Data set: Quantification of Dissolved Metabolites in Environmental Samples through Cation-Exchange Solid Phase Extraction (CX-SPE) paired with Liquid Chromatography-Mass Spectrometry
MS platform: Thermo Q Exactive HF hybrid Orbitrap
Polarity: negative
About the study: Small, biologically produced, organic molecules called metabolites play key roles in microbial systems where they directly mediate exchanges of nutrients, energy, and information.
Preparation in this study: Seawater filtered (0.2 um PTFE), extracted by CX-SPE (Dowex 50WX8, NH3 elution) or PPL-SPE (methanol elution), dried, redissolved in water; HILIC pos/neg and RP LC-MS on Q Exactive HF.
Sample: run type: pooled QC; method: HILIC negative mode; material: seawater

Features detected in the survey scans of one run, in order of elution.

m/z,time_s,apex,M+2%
140.046,640,1.3e5,-
226.011,640,1.3e5,-
199.007,640,1.3e5,-
179.057,640,1.3e5,-
94.004,640,1.3e5,-
128.034,640,1.3e5,-
110.071,640,1.3e5,-
116.025,640,1.3e5,-
185.083,640,1.3e5,-
138.030,640,1.3e5,-
152.046,640,1.2e5,-
174.078,640,1.1e5,-
88.003,640,1.1e5,-
135.056,640,1.1e5,-
94.040,640,1.1e5,-
193.073,640,1.1e5,-
151.062,640,1.1e5,-
213.090,640,1.1e5,-
158.072,640,1.0e5,-
191.057,640,1.0e5,-
191.094,640,1.0e5,-
174.067,640,1.0e5,-
178.073,640,1.0e5,-
149.083,640,1.0e5,-
257.940,640,9.9e4,-
313.932,640,9.9e4,-
183.067,640,9.8e4,-
137.986,640,9.8e4,-
119.061,640,9.6e4,-
164.046,640,9.5e4,-
199.074,640,9.5e4,-
165.078,640,9.5e4,-
348.870,640,9.5e4,-
167.053,640,9.5e4,-
161.083,640,9.4e4,-
196.064,640,9.3e4,-
127.051,640,9.3e4,-
203.093,640,9.1e4,-
164.082,640,8.9e4,-
167.046,640,8.9e4,-
243.100,640,8.8e4,-
123.019,640,8.1e4,-
200.058,640,7.8e4,-
100.003,640,7.7e4,-
155.046,640,7.6e4,-
120.020,640,7.6e4,-
241.085,640,7.4e4,-
218.069,640,7.3e4,-
156.996,640,7.1e4,-
126.030,640,7.0e4,-
211.074,640,7.0e4,-
339.905,640,7.0e4,-
176.057,640,7.0e4,-
153.030,640,6.9e4,-
237.090,640,6.9e4,-
99.055,640,6.8e4,-
151.051,640,6.7e4,-
239.106,640,6.7e4,-
217.073,640,6.6e4,-
176.083,640,6.5e4,-
190.062,640,6.3e4,-
229.085,640,6.2e4,-
162.030,640,6.2e4,-
84.044,640,6.2e4,-
219.089,640,6.1e4,-
176.046,640,6.1e4,-
251.106,640,6.1e4,-
188.094,640,6.0e4,-
87.019,640,6.0e4,-
182.047,640,6.0e4,-
232.084,640,5.9e4,-
141.030,640,5.9e4,-
227.105,640,5.8e4,-
207.089,640,5.8e4,-
143.071,640,5.8e4,-
172.051,640,5.7e4,-
231.100,640,5.7e4,-
158.035,640,5.7e4,-
137.046,640,5.6e4,-
201.089,640,5.5e4,-
149.035,640,5.4e4,-
189.089,640,5.2e4,-
126.066,640,5.0e4,-
170.046,640,5.0e4,-
168.077,640,4.9e4,-
116.034,640,4.9e4,-
223.074,640,4.9e4,-
218.105,640,4.9e4,-
187.073,640,4.9e4,-
112.003,640,4.8e4,-
116.071,640,4.8e4,-
103.003,640,4.7e4,-
192.089,640,4.7e4,-
74.961,640,4.7e4,-
257.116,640,4.5e4,-
112.014,640,4.4e4,-
220.084,640,4.4e4,-
139.014,640,4.2e4,-
152.082,640,4.2e4,-
164.057,640,4.1e4,-
